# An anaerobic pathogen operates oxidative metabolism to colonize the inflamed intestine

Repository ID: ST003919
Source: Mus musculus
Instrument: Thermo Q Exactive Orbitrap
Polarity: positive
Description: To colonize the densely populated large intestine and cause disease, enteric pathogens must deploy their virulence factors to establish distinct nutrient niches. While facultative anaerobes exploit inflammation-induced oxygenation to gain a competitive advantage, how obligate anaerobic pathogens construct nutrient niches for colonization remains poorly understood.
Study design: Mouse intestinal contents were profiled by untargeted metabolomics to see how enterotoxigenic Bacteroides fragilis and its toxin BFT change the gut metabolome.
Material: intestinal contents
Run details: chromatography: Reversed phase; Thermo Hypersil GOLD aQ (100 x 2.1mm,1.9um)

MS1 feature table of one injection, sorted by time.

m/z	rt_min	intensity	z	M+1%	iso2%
189.1235	3.94	9.0e6	1	9	1
455.1629	3.98	1.3e6	1	16	9
491.1985	3.99	2.0e6	1	20	4
315.1663	3.99	9.0e5	1	15	-
201.1473	4.01	1.3e6	2	19	-
247.1290	4.01	5.0e6	1	11	-
416.2868	4.02	1.7e6	1	17	-
208.6472	4.02	1.3e6	2	21	-
375.2239	4.04	1.5e6	1	18	-
362.1557	4.05	1.1e6	1	15	-
261.1446	4.08	6.2e6	1	12	1
376.1715	4.08	1.4e6	1	14	-
243.1341	4.08	1.3e6	1	11	-
151.0391	4.08	1.5e6	1	8	-
368.2293	4.09	1.7e6	1	17	-
378.1031	4.09	1.5e6	1	19	-
255.1340	4.09	1.4e6	1	13	-
361.0765	4.09	1.2e6	1	15	-
385.1176	4.10	9.6e5	1	15	-
127.0390	4.10	1.2e6	1	7	-
118.0862	4.11	2.0e6	-	-	-
258.1688	4.11	3.6e6	2	27	-
515.3303	4.11	1.2e6	1	25	-
433.1930	4.12	1.6e6	1	18	-
361.1717	4.12	9.5e5	1	18	-
299.1238	4.12	8.6e5	1	14	-
426.2165	4.14	1.8e6	2	43	-
387.1874	4.16	2.8e6	-	-	-
345.1306	4.16	1.2e6	1	14	-
369.1769	4.16	9.1e5	-	-	-
403.2300	4.16	8.7e5	1	20	8
474.1734	4.18	2.3e6	1	20	-
368.1453	4.19	1.8e6	1	17	-
362.1557	4.20	6.2e6	1	16	2
389.6900	4.20	1.6e6	2	39	-
417.2456	4.21	3.1e6	1	18	2
397.2138	4.21	1.3e6	2	34	-
348.1765	4.22	8.3e6	1	14	-
364.2230	4.22	1.2e6	1	21	-
270.1925	4.22	3.0e6	1	13	-
318.1660	4.24	6.6e6	1	14	-
332.1816	4.24	8.9e5	-	-	-
290.1710	4.24	8.7e5	1	13	-
859.3483	4.25	1.6e6	2	70	-
493.2505	4.25	1.2e6	1	20	9
269.1108	4.25	1.1e6	1	11	-
118.0862	4.25	2.0e6	-	-	-
222.0875	4.26	2.1e6	1	10	-
491.1986	4.26	1.1e6	1	19	-
147.0442	4.27	1.5e6	1	10	-
308.1969	4.28	1.9e6	1	19	-
406.2086	4.28	1.3e6	1	18	4
325.1395	4.29	3.8e6	1	17	1
204.1365	4.29	1.3e6	1	4	-
367.1501	4.30	1.9e6	1	17	-
292.6920	4.30	1.0e6	2	35	-
270.1337	4.31	4.9e6	1	15	-
407.2654	4.31	1.0e6	1	22	-
204.1366	4.31	1.6e6	2	23	-
229.1549	4.32	1.8e6	-	-	-
229.1549	4.35	2.4e6	-	-	-
118.0862	4.35	1.8e6	-	-	-
270.1925	4.37	8.3e6	1	13	1
118.0862	4.38	1.9e6	-	-	-
778.3221	4.38	1.6e6	2	69	-
304.1768	4.39	2.0e6	1	16	-
118.0862	4.39	1.9e6	-	-	-
763.3168	4.39	1.2e6	2	73	-
304.1505	4.39	5.7e6	1	13	2
229.1549	4.39	3.3e6	-	-	-
345.2133	4.39	1.6e6	1	16	-
285.1347	4.39	8.9e5	-	-	-
532.2881	4.41	6.4e6	1	26	4
266.6477	4.41	6.1e6	2	25	-
280.1657	4.43	9.1e5	1	16	-
435.2967	4.44	1.1e6	1	23	-
253.1184	4.44	3.3e6	1	13	-
229.1549	4.47	8.0e6	1	12	1
317.1820	4.47	1.0e6	1	14	-
298.0970	4.48	3.5e6	1	12	4
390.2033	4.49	1.6e6	3	62	-
331.1975	4.50	9.7e5	1	14	-
337.1982	4.50	2.3e6	1	15	-
344.1452	4.50	1.3e6	1	16	-
430.6986	4.52	9.1e5	2	42	-
208.1161	4.53	5.0e6	-	-	-
280.1293	4.53	2.4e6	1	14	-
118.0862	4.53	2.1e6	-	-	-
191.0895	4.53	1.6e6	-	-	-
226.0711	4.55	2.5e6	1	11	-
396.1403	4.55	1.5e6	1	17	-
231.1705	4.56	7.5e6	-	-	-
304.1867	4.56	1.8e6	1	14	-
151.0391	4.56	1.6e6	1	10	-
318.1660	4.56	9.0e5	1	15	-
260.0667	4.56	8.8e5	1	13	-
191.0895	4.56	8.4e6	1	4	-
209.1195	4.57	2.9e6	1	6	-
192.0929	4.57	1.1e6	-	-	-
412.2058	4.57	1.9e6	1	25	-
